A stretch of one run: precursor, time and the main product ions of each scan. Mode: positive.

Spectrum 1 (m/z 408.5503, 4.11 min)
BIG PEAKS [above 25% of base peak]: 393.874,365.152,286.134,284.137,283.173,251.084,240.112,232.130,218.095,177.112,166.090,161.064,152.061,134.089,133.085,129.051,102.069,89.059

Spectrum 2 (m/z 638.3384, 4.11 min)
BIG PEAKS [above 25% of base peak]: 612.818,612.317,604.838,604.337,229.155 | MID-SIZE PEAKS [5-25%]: 635.301,634.831,613.323,605.338,583.310,545.309,470.234,355.166,345.145,340.188,230.159,226.129,133.088

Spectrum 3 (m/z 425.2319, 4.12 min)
BIG PEAKS [above 25% of base peak]: 425.229,423.223 | MID-SIZE PEAKS [5-25%]: 177.116,133.085,89.060 | SMALL PEAKS [below 5%]: 394.181,365.149,321.128,277.093,262.120,233.071,189.043,174.071,166.090,144.077

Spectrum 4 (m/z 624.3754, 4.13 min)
BIG PEAKS [above 25% of base peak]: 622.029 | SMALL PEAKS [below 5%]: 621.326,589.301,497.250,496.244,373.176,188.103,166.090,133.086

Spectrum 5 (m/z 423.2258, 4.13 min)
BIG PEAKS [above 25% of base peak]: 423.223 | MID-SIZE PEAKS [5-25%]: 321.126,177.111,133.085,89.060 | SMALL PEAKS [below 5%]: 421.232,420.737,420.225,408.879,306.151,301.154,262.126,240.113,221.143,188.100,174.072,166.092,144.078

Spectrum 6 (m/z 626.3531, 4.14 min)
BIG PEAKS [above 25% of base peak]: 626.355 | MID-SIZE PEAKS [5-25%]: 623.039,177.115,133.087,89.061 | SMALL PEAKS [below 5%]: 624.040,623.848,623.349,622.034,589.311,221.141,210.119,199.128,188.106,166.093,155.100,144.079,124.082

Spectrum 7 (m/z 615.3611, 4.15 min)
BIG PEAKS [above 25% of base peak]: 613.306,612.291,497.257,373.180,144.078,133.087 | MID-SIZE PEAKS [5-25%]: 587.292,585.274,496.249,495.241,494.233,463.216,374.182,365.150,188.104,177.115,166.092,89.061

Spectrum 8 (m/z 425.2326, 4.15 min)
BIG PEAKS [above 25% of base peak]: 425.234,423.225,177.114,133.088,102.069,89.061 | MID-SIZE PEAKS [5-25%]: 393.214,251.090,190.122,188.105,168.109,146.094,144.077,134.089,124.082,90.065,87.046,73.029

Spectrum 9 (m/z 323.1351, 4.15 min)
BIG PEAKS [above 25% of base peak]: 262.106,109.046 | MID-SIZE PEAKS [5-25%]: 263.109,250.103,247.082,242.099,235.093,234.073,222.073,221.065,166.067,116.051 | SMALL PEAKS [below 5%]: 307.162,280.117,238.069,236.092,156.083,110.052

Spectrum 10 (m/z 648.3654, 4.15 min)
BIG PEAKS [above 25% of base peak]: 648.368 | MID-SIZE PEAKS [5-25%]: 645.359 | SMALL PEAKS [below 5%]: 646.391,645.871,637.375,633.274,570.322,276.157,254.145,232.133,221.141,210.118,188.105,177.114,166.092,144.078,133.087,89.061

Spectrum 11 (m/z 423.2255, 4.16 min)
BIG PEAKS [above 25% of base peak]: 177.114,133.087,124.082,102.068,89.060 | MID-SIZE PEAKS [5-25%]: 423.227,393.216,349.186,221.140,190.123,168.116,146.094,144.078,116.075,87.046,80.054,73.029,58.042

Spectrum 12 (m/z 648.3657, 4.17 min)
BIG PEAKS [above 25% of base peak]: 645.879,645.374,403.200,232.138,210.123,188.108,177.119,166.096,144.081,133.091,89.062 | MID-SIZE PEAKS [5-25%]: 646.400,637.393,254.151,221.146

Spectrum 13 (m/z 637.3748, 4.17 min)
BIG PEAKS [above 25% of base peak]: 188.109,177.118,166.095,144.081,133.090,89.062 | MID-SIZE PEAKS [5-25%]: 635.301,634.288,265.176,254.154,232.136,221.146,210.124,199.134,134.094,131.074 | SMALL PEAKS [below 5%]: 634.857,309.201

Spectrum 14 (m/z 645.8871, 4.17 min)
BIG PEAKS [above 25% of base peak]: 645.882,644.033,210.123,188.110,177.118,166.095,144.081,133.090,89.062 | MID-SIZE PEAKS [5-25%]: 637.892,637.392,403.200,254.149,232.137,221.144,155.103,146.099,131.073

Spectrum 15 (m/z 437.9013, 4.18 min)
BIG PEAKS [above 25% of base peak]: 177.118,133.091,124.084,102.071,89.063 | MID-SIZE PEAKS [5-25%]: 393.223,190.128,188.111,168.113,166.095,146.100,144.083,134.092,111.076,90.065,87.046,80.057,73.030

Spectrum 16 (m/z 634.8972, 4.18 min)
BIG PEAKS [above 25% of base peak]: 633.284,188.110,177.117,166.096,144.081,133.090,89.063 | MID-SIZE PEAKS [5-25%]: 309.199,265.172,254.151,232.136,221.144,210.123,134.092,131.076,124.082,87.046 | SMALL PEAKS [below 5%]: 479.264

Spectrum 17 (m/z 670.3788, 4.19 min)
BIG PEAKS [above 25% of base peak]: 668.424,667.917,667.390,659.414,254.154,232.138,221.147,210.124,188.111,177.119,166.098,144.083,133.091,89.063 | MID-SIZE PEAKS [5-25%]: 659.912

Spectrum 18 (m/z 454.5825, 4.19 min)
BIG PEAKS [above 25% of base peak]: 452.927 | MID-SIZE PEAKS [5-25%]: 437.915,177.119,166.095,144.082,133.091,89.062 | SMALL PEAKS [below 5%]: 452.329,438.250,365.168,321.138,254.153,240.125,232.141,221.149,218.113,188.110,134.097

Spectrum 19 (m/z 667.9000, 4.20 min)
BIG PEAKS [above 25% of base peak]: 667.900,221.149,210.123,188.111,177.118,166.097,144.083,133.091,89.063 | MID-SIZE PEAKS [5-25%]: 659.914,659.406,622.057,276.165,265.178,254.157,232.141,199.133,155.105

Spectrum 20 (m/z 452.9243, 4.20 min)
BIG PEAKS [above 25% of base peak]: 452.925,432.357,133.091,89.063 | MID-SIZE PEAKS [5-25%]: 451.317,450.317,433.357,221.150,177.120,166.097,156.084,144.083,124.085,87.046 | SMALL PEAKS [below 5%]: 431.359,233.081,146.099

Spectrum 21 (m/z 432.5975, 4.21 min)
BIG PEAKS [above 25% of base peak]: 430.349 | MID-SIZE PEAKS [5-25%]: 177.119,133.090,128.075,124.087,102.071,89.063,80.057,73.031 | SMALL PEAKS [below 5%]: 155.112,146.099,134.092,111.076,87.048

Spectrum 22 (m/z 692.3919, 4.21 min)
BIG PEAKS [above 25% of base peak]: 692.399 | SMALL PEAKS [below 5%]: 690.424,689.914,689.391,681.407,254.148,232.133,210.120,188.106,177.115,166.092,144.079,133.088,89.061

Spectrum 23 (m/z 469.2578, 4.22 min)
BIG PEAKS [above 25% of base peak]: 469.263,467.258 | SMALL PEAKS [below 5%]: 371.224,240.115,232.133,221.141,210.119,188.107,177.116,166.094,144.080,133.089,89.061

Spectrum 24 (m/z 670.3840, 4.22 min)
BIG PEAKS [above 25% of base peak]: 670.385,177.115,133.088 | MID-SIZE PEAKS [5-25%]: 221.142,199.129,155.101,146.096,102.069,89.061,87.046 | SMALL PEAKS [below 5%]: 309.198,265.167,210.123,188.105,175.100,166.092,131.073,124.084

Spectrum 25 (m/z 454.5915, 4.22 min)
BIG PEAKS [above 25% of base peak]: 452.918,177.115,166.093,144.079,133.088,124.082,102.069,89.061 | MID-SIZE PEAKS [5-25%]: 393.222,349.193,221.143,210.118,188.105,178.119,155.100,146.095,80.056,73.030

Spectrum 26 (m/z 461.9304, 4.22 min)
BIG PEAKS [above 25% of base peak]: 221.142,188.106,177.114,166.092,144.080,137.065,133.088,89.061 | MID-SIZE PEAKS [5-25%]: 375.208,254.149,232.133,210.120,199.099,196.087,178.118,174.075

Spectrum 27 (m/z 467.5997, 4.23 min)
BIG PEAKS [above 25% of base peak]: 464.766,452.915,210.120,188.106,177.116,166.092,144.079,133.088,89.061 | MID-SIZE PEAKS [5-25%]: 465.273,451.293,284.144,283.181,221.141,137.065

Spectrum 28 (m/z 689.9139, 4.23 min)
BIG PEAKS [above 25% of base peak]: 689.919,681.410,254.147,232.134,210.119,188.107,177.116,166.092,144.079,133.088,89.061 | MID-SIZE PEAKS [5-25%]: 687.437,681.912,298.174,276.160,221.141,175.097,131.074

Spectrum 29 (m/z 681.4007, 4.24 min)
BIG PEAKS [above 25% of base peak]: 210.116,188.103,177.113,166.090,144.077,133.085,89.059 | MID-SIZE PEAKS [5-25%]: 265.164,254.143,232.131,221.140,199.129,175.094,117.093 | SMALL PEAKS [below 5%]: 309.191,134.091,131.068,87.044

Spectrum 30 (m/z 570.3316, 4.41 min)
BIG PEAKS [above 25% of base peak]: 254.143,232.130,221.137,210.116,188.103,177.112,166.090,144.077,133.085,89.060 | MID-SIZE PEAKS [5-25%]: 283.177,276.156,155.101,146.093,124.081,102.067

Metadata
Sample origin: Homo sapiens
MS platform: maXis
Preparation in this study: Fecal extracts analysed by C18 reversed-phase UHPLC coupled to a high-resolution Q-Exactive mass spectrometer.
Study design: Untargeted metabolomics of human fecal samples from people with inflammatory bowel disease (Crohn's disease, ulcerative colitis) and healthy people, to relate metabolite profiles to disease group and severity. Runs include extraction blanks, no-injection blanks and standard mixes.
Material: feces
Clinical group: Crohn's disease
Data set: IBD Severity Part 2 Human Samples
Repository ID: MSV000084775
